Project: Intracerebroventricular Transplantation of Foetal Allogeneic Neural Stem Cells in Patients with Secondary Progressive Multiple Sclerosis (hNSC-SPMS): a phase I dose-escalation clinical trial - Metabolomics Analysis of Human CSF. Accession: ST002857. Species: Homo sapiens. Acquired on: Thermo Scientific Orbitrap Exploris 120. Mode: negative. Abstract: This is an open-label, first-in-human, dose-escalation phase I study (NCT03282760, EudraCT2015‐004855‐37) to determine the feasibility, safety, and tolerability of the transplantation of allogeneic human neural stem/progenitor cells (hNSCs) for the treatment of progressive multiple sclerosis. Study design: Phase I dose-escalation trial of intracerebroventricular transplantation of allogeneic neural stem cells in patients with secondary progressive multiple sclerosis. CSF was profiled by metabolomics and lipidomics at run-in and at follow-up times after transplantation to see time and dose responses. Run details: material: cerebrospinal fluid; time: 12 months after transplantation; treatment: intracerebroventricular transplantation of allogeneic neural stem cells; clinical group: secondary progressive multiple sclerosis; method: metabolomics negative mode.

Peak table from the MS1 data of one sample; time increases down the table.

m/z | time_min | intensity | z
446.357 | 2.46 | 3.1e5 | -
507.122 | 2.46 | 2.1e5 | -
953.123 | 2.46 | 1.8e5 | -
423.306 | 2.46 | 1.7e5 | -
431.301 | 2.46 | 6.6e5 | -
407.257 | 2.46 | 6.5e5 | -
80.917 | 2.46 | 5.2e5 | -
586.058 | 2.46 | 2.4e5 | -
431.338 | 2.46 | 3.5e5 | -
529.466 | 2.46 | 3.3e5 | -
114.949 | 2.46 | 2.8e5 | -
166.994 | 2.46 | 2.7e5 | -
507.049 | 2.46 | 1.8e5 | -
179.035 | 2.46 | 1.6e5 | -
731.067 | 2.47 | 9.5e5 | -
159.939 | 2.47 | 8.7e5 | -
732.067 | 2.47 | 8.4e5 | 1
445.354 | 2.47 | 7.8e5 | -
299.259 | 2.47 | 5.2e5 | -
859.091 | 2.47 | 4.1e5 | 1
507.031 | 2.47 | 2.5e5 | -
858.094 | 2.47 | 4.4e5 | -
857.093 | 2.47 | 3.9e5 | -
821.116 | 2.47 | 2.0e5 | 1
944.185 | 2.47 | 1.1e5 | -
954.123 | 2.47 | 1.1e5 | -
819.137 | 2.47 | 1.0e5 | -
799.125 | 2.47 | 8.1e4 | -
353.200 | 2.48 | 1.4e5 | -
868.607 | 2.48 | 1.0e5 | -
427.067 | 2.48 | 7.3e5 | 1
316.057 | 2.48 | 3.9e5 | -
561.036 | 2.48 | 3.4e5 | 1
659.027 | 2.48 | 3.2e5 | -
317.055 | 2.48 | 3.0e5 | -
785.054 | 2.48 | 2.0e5 | -
787.052 | 2.48 | 1.6e5 | -
248.582 | 2.48 | 1.3e5 | -
205.160 | 2.48 | 1.1e5 | -
351.052 | 2.48 | 9.9e4 | -
145.051 | 2.48 | 9.0e4 | -
451.291 | 2.48 | 8.6e4 | -
157.123 | 2.48 | 8.3e4 | -
509.010 | 2.48 | 8.1e4 | -
403.307 | 2.48 | 6.8e4 | -
301.041 | 2.49 | 2.9e5 | -
775.202 | 2.49 | 2.2e5 | 1
357.068 | 2.49 | 1.9e5 | -
932.131 | 2.49 | 1.6e5 | -
194.906 | 2.49 | 1.1e5 | -
149.061 | 2.49 | 7.4e4 | -
450.093 | 2.49 | 4.1e5 | 1
371.066 | 2.49 | 3.3e5 | -
463.113 | 2.49 | 1.7e5 | -
378.294 | 2.49 | 1.4e5 | -
898.491 | 2.49 | 1.2e5 | -
804.575 | 2.49 | 1.1e5 | -
875.493 | 2.49 | 1.0e5 | 1
168.989 | 2.49 | 9.7e4 | -
287.994 | 2.49 | 8.8e4 | -
218.852 | 2.49 | 7.7e4 | -
846.616 | 2.49 | 6.7e4 | -
226.007 | 2.50 | 2.7e5 | -
227.005 | 2.50 | 1.8e5 | -
830.592 | 2.50 | 1.6e5 | -
521.137 | 2.50 | 1.5e5 | -
418.344 | 2.50 | 1.2e5 | -
269.212 | 2.50 | 1.1e5 | -
477.129 | 2.50 | 1.0e5 | -
888.624 | 2.50 | 9.6e4 | -
179.056 | 2.50 | 9.0e4 | -
583.029 | 2.50 | 6.9e4 | -
271.228 | 2.50 | 2.2e5 | -
349.055 | 2.50 | 2.0e5 | -
352.207 | 2.50 | 1.8e5 | -
467.124 | 2.50 | 1.3e5 | -
392.317 | 2.50 | 1.0e5 | -
881.083 | 2.50 | 8.8e4 | -
405.305 | 2.50 | 7.4e4 | -
418.326 | 2.50 | 5.9e4 | -
510.060 | 2.50 | 4.4e5 | 1
487.034 | 2.50 | 3.3e5 | -
446.085 | 2.50 | 2.0e5 | -
161.046 | 2.50 | 2.0e5 | -
84.951 | 2.50 | 1.1e5 | -
470.261 | 2.50 | 9.5e4 | -
872.164 | 2.50 | 7.9e4 | -
956.151 | 2.50 | 7.8e4 | -
344.175 | 2.50 | 7.4e4 | -
146.035 | 2.50 | 7.2e4 | -
899.494 | 2.50 | 6.8e4 | -
934.127 | 2.50 | 6.2e4 | -
426.188 | 2.51 | 1.3e5 | -
275.036 | 2.51 | 1.3e5 | -
725.105 | 2.51 | 1.3e5 | -
357.014 | 2.51 | 1.3e6 | 1
259.119 | 2.51 | 2.9e5 | -
277.130 | 2.51 | 2.1e5 | -
385.146 | 2.51 | 1.9e5 | -
723.108 | 2.51 | 1.4e5 | -
613.075 | 2.51 | 1.3e5 | 1
673.079 | 2.51 | 1.2e5 | -
391.306 | 2.52 | 1.0e6 | -
263.202 | 2.52 | 7.8e5 | -
445.085 | 2.52 | 6.0e5 | -
555.481 | 2.52 | 4.1e5 | 1
579.125 | 2.52 | 3.9e5 | -
573.091 | 2.52 | 3.0e5 | -
239.077 | 2.52 | 2.7e5 | -
633.057 | 2.52 | 2.6e5 | 1
87.009 | 2.52 | 2.5e5 | -
580.125 | 2.52 | 2.4e5 | -
565.109 | 2.52 | 2.2e5 | -
449.294 | 2.52 | 2.2e5 | -
575.088 | 2.52 | 2.1e5 | -
451.057 | 2.52 | 2.1e5 | -
672.149 | 2.52 | 2.1e5 | 1
366.218 | 2.52 | 1.8e5 | -
307.194 | 2.52 | 1.8e5 | -
403.289 | 2.52 | 1.6e5 | -
537.114 | 2.52 | 1.5e5 | 1
403.325 | 2.52 | 1.3e5 | -
281.249 | 2.52 | 1.3e5 | -
943.184 | 2.52 | 1.3e5 | -
531.391 | 2.52 | 1.2e5 | -
525.201 | 2.52 | 1.2e5 | -
778.560 | 2.52 | 1.2e5 | 1
819.595 | 2.52 | 1.0e5 | -
535.403 | 2.52 | 1.0e5 | -
313.165 | 2.52 | 8.4e4 | -
535.135 | 2.52 | 7.8e4 | -
341.174 | 2.52 | 1.2e6 | 1
132.868 | 2.52 | 1.1e6 | -
597.081 | 2.52 | 5.3e5 | 1
248.080 | 2.52 | 4.2e5 | -
94.981 | 2.52 | 1.2e5 | -
579.358 | 2.52 | 1.0e5 | -
266.151 | 2.52 | 8.9e4 | -
277.033 | 2.52 | 8.3e4 | -
126.905 | 2.53 | 6.4e5 | -
329.288 | 2.53 | 2.0e5 | -
593.373 | 2.53 | 1.9e5 | -
417.322 | 2.53 | 1.4e5 | -
256.236 | 2.53 | 1.3e5 | -
127.897 | 2.53 | 1.0e5 | -
372.294 | 2.53 | 7.2e4 | -
732.116 | 2.53 | 6.8e4 | -
669.121 | 2.53 | 4.1e5 | 1
65.015 | 2.53 | 4.0e5 | -
160.937 | 2.53 | 2.2e5 | -
306.197 | 2.53 | 2.0e5 | -
326.188 | 2.53 | 1.7e5 | -
444.245 | 2.53 | 1.1e5 | -
803.564 | 2.53 | 1.0e5 | -
617.482 | 2.53 | 9.2e4 | -
945.184 | 2.53 | 8.6e4 | -
827.563 | 2.53 | 8.5e4 | -
466.310 | 2.53 | 6.2e4 | -
839.082 | 2.53 | 6.0e4 | -
519.391 | 2.54 | 6.3e5 | 1
136.892 | 2.54 | 5.0e5 | -
417.341 | 2.54 | 4.8e5 | -
306.201 | 2.54 | 3.5e5 | -
375.025 | 2.54 | 3.0e5 | -
844.607 | 2.54 | 2.8e5 | 1
392.309 | 2.54 | 2.7e5 | -
705.097 | 2.54 | 2.6e5 | 1
805.105 | 2.54 | 2.4e5 | 1
804.106 | 2.54 | 2.4e5 | -
473.385 | 2.54 | 2.2e5 | 1
536.381 | 2.54 | 1.9e5 | -
596.102 | 2.54 | 1.8e5 | -
597.099 | 2.54 | 1.6e5 | -
512.362 | 2.54 | 1.6e5 | -
587.339 | 2.54 | 1.5e5 | -
293.179 | 2.54 | 1.3e5 | -
469.283 | 2.54 | 1.3e5 | -
874.491 | 2.54 | 1.2e5 | -
850.490 | 2.54 | 1.2e5 | -
574.091 | 2.54 | 1.1e5 | -
842.590 | 2.54 | 1.1e5 | -
611.383 | 2.54 | 1.1e5 | -
377.021 | 2.54 | 1.1e5 | -
279.164 | 2.54 | 1.0e5 | -
171.103 | 2.54 | 9.8e4 | -
585.529 | 2.54 | 9.8e4 | -
509.261 | 2.54 | 9.7e4 | -
393.105 | 2.54 | 9.7e4 | -
171.139 | 2.54 | 9.5e4 | -
309.174 | 2.54 | 9.4e4 | -
485.271 | 2.54 | 9.4e4 | -
342.173 | 2.54 | 8.8e4 | -
393.296 | 2.54 | 7.9e4 | -
407.157 | 2.54 | 7.6e4 | -
227.202 | 2.54 | 7.1e4 | -
597.368 | 2.54 | 6.8e4 | -
557.060 | 2.54 | 1.3e6 | 1
575.070 | 2.54 | 1.3e6 | 1
602.089 | 2.54 | 4.6e5 | -
136.863 | 2.54 | 3.2e5 | -
761.328 | 2.54 | 3.0e5 | -
660.081 | 2.54 | 1.8e5 | -
159.942 | 2.54 | 1.4e5 | -
657.029 | 2.54 | 1.4e5 | -
653.085 | 2.54 | 1.1e5 | -
539.093 | 2.54 | 9.1e4 | -
450.297 | 2.54 | 8.0e4 | -
509.010 | 2.54 | 7.6e4 | -
241.072 | 2.54 | 7.5e4 | -
431.301 | 2.54 | 6.5e4 | -
213.186 | 2.55 | 7.4e5 | 1
221.121 | 2.55 | 2.9e5 | -
315.058 | 2.55 | 2.9e5 | -
543.482 | 2.55 | 2.0e5 | -
897.153 | 2.55 | 1.1e5 | -
543.008 | 2.55 | 1.0e5 | -
71.014 | 2.55 | 7.6e4 | -
469.293 | 2.55 | 6.1e4 | -
659.027 | 2.55 | 3.0e5 | 1
510.060 | 2.55 | 5.5e5 | 1
650.090 | 2.55 | 3.3e5 | -
525.059 | 2.55 | 3.1e5 | -
451.057 | 2.55 | 2.3e5 | -
652.086 | 2.55 | 2.2e5 | -
785.054 | 2.55 | 1.5e5 | -
676.108 | 2.55 | 1.1e5 | -
509.028 | 2.55 | 1.0e5 | -
487.034 | 2.56 | 4.5e5 | -
226.007 | 2.56 | 3.5e5 | -
227.005 | 2.56 | 2.6e5 | -
671.045 | 2.56 | 6.1e5 | -
377.004 | 2.56 | 3.2e5 | -
391.019 | 2.57 | 1.3e6 | -
99.926 | 2.57 | 5.7e5 | -
509.065 | 2.57 | 2.9e5 | -
160.937 | 2.57 | 2.6e5 | -
673.043 | 2.57 | 1.9e5 | -
119.933 | 2.57 | 1.8e5 | -
93.021 | 2.57 | 1.5e5 | -
141.017 | 2.57 | 1.1e6 | -
118.933 | 2.57 | 1.1e6 | -
211.046 | 2.57 | 1.0e6 | -
725.087 | 2.57 | 9.8e5 | 1
227.022 | 2.57 | 9.3e5 | -
226.062 | 2.57 | 8.9e5 | -
150.009 | 2.57 | 8.4e5 | -
91.021 | 2.57 | 8.1e5 | -
74.990 | 2.57 | 7.0e5 | -
151.006 | 2.57 | 6.5e5 | -
74.991 | 2.57 | 5.2e5 | -
551.148 | 2.57 | 4.0e5 | -
728.085 | 2.57 | 3.4e5 | -
236.096 | 2.57 | 3.0e5 | -
301.023 | 2.57 | 2.5e5 | -
874.163 | 2.57 | 1.8e5 | -
275.054 | 2.57 | 1.7e5 | -
300.026 | 2.58 | 3.4e5 | -
375.042 | 2.58 | 2.2e5 | -
896.155 | 2.58 | 6.2e5 | -
443.242 | 2.58 | 5.8e5 | -
931.131 | 2.58 | 4.6e5 | 1
150.013 | 2.58 | 4.1e5 | -
103.040 | 2.58 | 2.5e5 | -
716.524 | 2.58 | 2.1e5 | -
953.123 | 2.58 | 2.1e5 | -
206.996 | 2.58 | 1.6e5 | -
509.362 | 2.59 | 1.3e6 | 1
595.102 | 2.59 | 4.5e5 | -
930.133 | 2.59 | 3.9e5 | -
897.185 | 2.59 | 3.6e5 | -
767.542 | 2.59 | 2.7e5 | -
213.186 | 2.59 | 8.3e5 | -
136.892 | 2.59 | 5.9e5 | -
120.032 | 2.59 | 2.6e5 | -
896.184 | 2.60 | 2.5e5 | -
179.056 | 2.60 | 6.7e4 | -
929.133 | 2.60 | 4.1e5 | -
366.222 | 2.60 | 1.8e5 | -
536.381 | 2.60 | 1.8e5 | -
375.025 | 2.60 | 1.7e5 | -
943.185 | 2.60 | 1.5e5 | -
655.159 | 2.60 | 1.3e5 | -
512.361 | 2.60 | 1.3e5 | -
579.070 | 2.60 | 1.3e5 | -
115.004 | 2.60 | 1.1e5 | -
730.179 | 2.60 | 9.8e4 | -
377.290 | 2.60 | 3.0e5 | -
392.309 | 2.60 | 2.8e5 | -
645.130 | 2.60 | 2.2e5 | 1
669.175 | 2.60 | 2.0e5 | -
357.050 | 2.60 | 1.8e5 | -
465.307 | 2.60 | 1.6e5 | -
306.201 | 2.60 | 1.6e5 | -
956.151 | 2.60 | 1.3e5 | 1
277.184 | 2.60 | 1.3e5 | -
307.194 | 2.60 | 1.1e5 | -
953.176 | 2.60 | 1.0e5 | -
669.120 | 2.60 | 9.8e4 | -
711.053 | 2.60 | 9.5e4 | -
673.080 | 2.60 | 8.4e4 | -
513.088 | 2.61 | 1.3e6 | 1
537.132 | 2.61 | 8.0e5 | 1
387.061 | 2.61 | 5.7e5 | -
519.104 | 2.61 | 5.0e5 | 1
477.111 | 2.61 | 4.5e5 | -
377.299 | 2.61 | 2.9e5 | -
425.071 | 2.61 | 2.7e5 | -
520.393 | 2.61 | 1.8e5 | -
540.107 | 2.61 | 1.6e5 | -
609.153 | 2.61 | 1.5e5 | -
316.075 | 2.61 | 1.3e5 | -
571.112 | 2.61 | 7.8e4 | -
357.014 | 2.61 | 6.2e5 | 1
600.110 | 2.61 | 3.5e5 | 1
676.126 | 2.61 | 1.3e5 | -
392.317 | 2.61 | 9.3e4 | -
876.505 | 2.61 | 8.6e4 | -
424.074 | 2.61 | 8.4e4 | -
647.110 | 2.62 | 1.3e6 | 1
372.065 | 2.62 | 9.0e5 | -
373.063 | 2.62 | 8.5e5 | -
389.077 | 2.62 | 6.2e5 | 1
674.129 | 2.62 | 4.0e5 | -
617.105 | 2.62 | 2.7e5 | 1
167.020 | 2.62 | 2.0e5 | -
115.040 | 2.62 | 1.0e5 | -
318.980 | 2.62 | 7.7e4 | -
366.269 | 2.62 | 5.2e5 | -
277.217 | 2.62 | 5.2e5 | -
507.085 | 2.62 | 2.2e5 | 1
298.051 | 2.62 | 1.4e5 | -
493.070 | 2.62 | 1.0e5 | -
161.914 | 2.62 | 8.8e4 | -
954.178 | 2.62 | 8.3e4 | -
847.150 | 2.62 | 6.1e4 | -
553.109 | 2.63 | 3.5e5 | -
897.153 | 2.63 | 2.3e5 | 1
671.045 | 2.63 | 2.1e5 | 1
467.123 | 2.63 | 1.8e5 | -
315.082 | 2.63 | 1.2e5 | -
833.170 | 2.63 | 7.2e4 | -
426.188 | 2.63 | 6.6e4 | -
725.087 | 2.63 | 1.2e6 | 1
807.135 | 2.63 | 1.0e6 | -
894.157 | 2.63 | 1.0e6 | 1
391.306 | 2.63 | 8.8e5 | -
327.233 | 2.63 | 8.4e5 | -
616.105 | 2.63 | 7.1e5 | -
391.019 | 2.63 | 5.6e5 | 1
803.107 | 2.63 | 4.8e5 | 1
595.102 | 2.63 | 4.4e5 | -
449.044 | 2.63 | 4.4e5 | 1
676.108 | 2.63 | 2.8e5 | 1
596.102 | 2.63 | 2.8e5 | 1
554.109 | 2.63 | 2.3e5 | -
377.004 | 2.63 | 2.0e5 | -
433.012 | 2.63 | 1.9e5 | -
749.133 | 2.63 | 1.8e5 | -
581.104 | 2.63 | 1.8e5 | 1
731.048 | 2.63 | 1.8e5 | -
418.344 | 2.63 | 1.3e5 | -
509.064 | 2.63 | 1.3e5 | -
730.084 | 2.63 | 1.3e5 | -
535.099 | 2.63 | 1.3e5 | -
225.032 | 2.63 | 1.3e5 | -
695.312 | 2.64 | 9.2e5 | 1
681.296 | 2.64 | 5.5e5 | -
753.226 | 2.64 | 2.5e5 | -
613.076 | 2.64 | 1.8e5 | 1
341.197 | 2.64 | 8.5e4 | -
955.176 | 2.64 | 8.4e4 | -
403.306 | 2.64 | 8.1e4 | -
733.065 | 2.64 | 7.3e4 | -
947.144 | 2.64 | 6.6e4 | -
806.159 | 2.64 | 5.1e5 | -
793.142 | 2.64 | 2.5e5 | -
537.114 | 2.64 | 2.0e5 | -
127.897 | 2.64 | 6.0e4 | -
866.072 | 2.64 | 5.9e4 | -
239.202 | 2.65 | 1.2e6 | 1
648.110 | 2.65 | 4.7e5 | -
315.058 | 2.65 | 3.6e5 | -
819.136 | 2.65 | 1.7e5 | 1
256.236 | 2.65 | 1.1e5 | -
261.985 | 2.65 | 7.7e4 | -
786.145 | 2.65 | 6.9e4 | -
110.976 | 2.65 | 6.8e4 | -
227.015 | 2.65 | 6.6e4 | -
808.133 | 2.65 | 8.4e5 | 1
657.139 | 2.65 | 3.6e5 | -
299.044 | 2.65 | 3.4e5 | -
650.108 | 2.65 | 2.9e5 | -
136.863 | 2.65 | 2.8e5 | -
674.128 | 2.65 | 2.7e5 | -
658.139 | 2.65 | 2.5e5 | 1
675.128 | 2.65 | 2.2e5 | -
349.055 | 2.65 | 1.6e5 | -
633.057 | 2.65 | 1.0e5 | -
378.294 | 2.65 | 1.0e5 | -
934.129 | 2.65 | 9.8e4 | -
